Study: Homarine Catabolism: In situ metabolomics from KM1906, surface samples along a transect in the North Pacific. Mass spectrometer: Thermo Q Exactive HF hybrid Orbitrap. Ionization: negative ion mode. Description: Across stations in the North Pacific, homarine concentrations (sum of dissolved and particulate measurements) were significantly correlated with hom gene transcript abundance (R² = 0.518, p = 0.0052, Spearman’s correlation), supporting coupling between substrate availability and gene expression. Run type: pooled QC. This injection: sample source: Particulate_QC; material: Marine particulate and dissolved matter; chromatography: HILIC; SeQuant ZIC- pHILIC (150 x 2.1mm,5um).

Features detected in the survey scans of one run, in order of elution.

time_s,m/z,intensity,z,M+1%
279,227.058,1.1e5,-,-
279,139.031,3.0e5,-,-
279,114.935,2.3e5,-,-
279,135.043,1.2e5,-,-
279,138.940,5.9e4,-,-
280,235.953,4.0e5,-,-
280,329.085,2.4e5,-,-
280,165.018,7.4e4,-,-
281,117.055,5.7e4,-,-
282,265.157,6.2e4,-,-
283,72.016,2.1e5,-,-
283,248.080,1.2e5,-,-
283,145.051,9.7e4,-,-
283,95.024,5.5e4,-,-
284,313.931,2.1e5,-,-
284,178.080,2.0e5,-,-
284,123.962,5.4e4,-,-
286,109.040,3.1e5,-,-
286,65.013,1.4e5,-,-
286,68.013,1.2e5,-,-
286,110.035,1.2e5,-,-
286,81.045,9.9e4,-,-
286,111.055,9.8e4,-,-
286,150.066,9.4e4,-,-
286,114.019,8.4e4,-,-
286,111.019,6.0e4,-,-
287,103.039,8.7e4,-,-
289,93.000,2.2e5,-,-
289,197.042,1.2e5,-,-
289,74.990,9.0e4,-,-
290,139.937,1.6e5,-,-
290,111.936,7.0e4,-,-
290,181.096,5.6e4,-,-
293,210.059,4.1e5,-,-
293,180.094,4.0e5,-,-
293,141.000,2.7e5,-,-
293,114.935,2.2e5,-,-
293,93.018,1.1e5,-,-
293,88.039,7.0e4,-,-
293,326.188,7.0e4,-,-
293,118.040,6.5e4,-,-
293,215.082,5.9e4,-,-
293,265.157,5.5e4,-,-
294,208.934,7.1e4,-,-
295,135.097,2.0e5,-,-
295,61.017,1.1e5,-,-
295,220.998,7.7e4,-,-
296,107.035,3.8e5,-,-
296,61.017,2.5e5,-,-
296,132.056,2.5e5,-,-
296,145.051,1.6e5,-,-
296,212.235,1.4e5,-,-
296,134.035,1.3e5,-,-
296,212.134,1.2e5,-,-
296,96.008,1.1e5,-,-
296,82.029,9.8e4,-,-
296,228.069,8.8e4,-,-
296,95.024,8.5e4,-,-
296,135.035,8.5e4,-,-
296,171.066,7.8e4,-,-
296,133.051,6.5e4,-,-
296,159.011,5.9e4,-,-
297,112.998,1.1e5,-,-
297,93.019,9.5e4,-,-
297,99.019,7.6e4,-,-
297,149.076,5.8e4,-,-
298,180.090,2.3e5,-,-
298,253.217,5.4e4,-,-
299,121.028,2.8e5,-,-
299,298.914,7.3e4,-,-
299,283.630,6.4e4,-,-
300,184.937,7.6e4,-,-
300,182.048,6.8e4,-,-
300,265.148,6.8e4,-,-
300,63.961,6.8e4,-,-
301,310.902,8.9e4,-,-
301,115.003,7.9e4,-,-
301,337.331,7.4e4,-,-
301,123.901,6.7e4,-,-
301,210.931,5.3e4,-,-
302,171.102,9.4e4,-,-
303,61.998,1.8e5,-,-
303,276.932,6.8e4,-,-
303,206.046,6.0e4,-,-
304,232.924,1.5e5,-,-
304,203.103,7.0e4,-,-
307,286.912,7.1e4,-,-
308,212.017,1.3e5,-,-
308,158.016,6.6e4,-,-
310,109.040,3.8e5,-,-
310,107.035,3.1e5,-,-
310,91.029,2.6e5,-,-
310,132.056,2.1e5,-,-
310,82.040,2.0e5,-,-
310,92.024,1.9e5,-,-
310,65.013,1.7e5,-,-
310,86.024,1.6e5,-,-
310,145.051,1.4e5,-,-
310,136.051,1.3e5,-,-
310,81.045,1.1e5,-,-
310,171.066,8.9e4,-,-
310,163.062,7.8e4,-,-
310,95.024,7.3e4,-,-
310,128.034,6.1e4,-,-
310,118.040,6.0e4,-,-
310,131.035,6.0e4,-,-
310,143.070,5.8e4,-,-
310,137.035,5.7e4,-,-
311,105.045,1.0e5,-,-
311,168.049,9.7e4,-,-
311,130.040,8.4e4,-,-
312,298.914,6.4e4,-,-
313,201.113,1.3e5,-,-
313,72.992,1.3e5,-,-
313,165.074,9.6e4,-,-
313,107.043,6.2e4,-,-
313,219.175,5.4e4,-,-
313,93.018,5.3e4,-,-
314,61.001,2.3e5,-,-
314,120.056,1.5e5,-,-
314,95.983,1.2e5,-,-
314,121.051,8.9e4,-,-
314,157.051,8.3e4,-,-
314,151.039,7.1e4,-,-
315,123.901,9.5e4,-,-
315,125.034,5.6e4,-,-
316,91.029,1.9e5,-,-
316,65.997,1.8e5,-,-
316,82.029,1.4e5,-,-
316,68.013,1.2e5,-,-
316,100.039,7.9e4,-,-
316,424.901,7.8e4,-,-
316,133.051,6.2e4,-,-
317,172.121,9.8e4,-,-
317,134.972,9.4e4,-,-
317,312.172,5.4e4,-,-
318,269.946,1.0e5,-,-
318,257.925,6.9e4,-,-
318,61.036,5.6e4,-,-
318,293.176,1.7e5,-,-
320,210.931,6.1e4,-,-
321,214.081,4.1e5,-,-
321,101.060,3.0e5,-,-
321,211.912,1.3e5,-,-
321,61.017,1.3e5,-,-
321,212.132,1.2e5,-,-
321,270.942,1.0e5,-,-
321,212.950,6.8e4,-,-
321,292.892,5.8e4,-,-
322,61.017,2.2e5,-,-
322,96.984,2.1e5,-,-
322,253.217,6.3e4,-,-
322,141.937,5.2e4,-,-
323,212.235,1.1e5,-,-
323,227.058,8.8e4,-,-
323,87.008,7.2e4,-,-
324,214.038,7.0e4,-,-
325,155.946,6.6e4,-,-
325,276.932,6.5e4,-,-
325,94.997,5.5e4,-,-
326,152.038,2.5e5,-,-
326,111.055,7.0e4,-,-
326,150.066,6.4e4,-,-
326,88.039,5.4e4,-,-
327,195.905,1.0e5,-,-
330,117.055,6.6e4,-,-
331,169.017,3.2e5,-,-
331,212.130,1.2e5,-,-
332,215.083,6.6e4,-,-
333,300.979,1.7e5,-,-
333,276.103,6.1e4,-,-
333,326.188,6.0e4,-,-
334,114.935,2.6e5,-,-
334,141.030,7.4e4,-,-
334,114.019,6.1e4,-,-
335,91.039,2.1e5,-,-
335,249.970,1.1e5,-,-
336,269.249,1.0e5,-,-
336,135.035,5.9e4,-,-
336,100.039,5.6e4,-,-
337,92.049,3.7e5,-,-
337,388.180,5.4e4,-,-
338,151.039,5.3e4,-,-
338,65.997,8.5e4,-,-
338,68.013,8.0e4,-,-
338,65.013,6.8e4,-,-
338,72.008,5.2e4,-,-
339,128.034,6.9e4,-,-
339,337.331,6.5e4,-,-
339,81.045,5.3e4,-,-
341,114.935,2.6e5,-,-
341,173.081,5.7e4,-,-
342,211.912,1.3e5,-,-
343,227.060,1.1e5,-,-
343,185.154,6.4e4,-,-
343,88.039,5.6e4,-,-
344,95.068,9.7e4,-,-
344,312.172,6.5e4,-,-
344,127.075,5.4e4,-,-
346,61.001,2.4e5,-,-
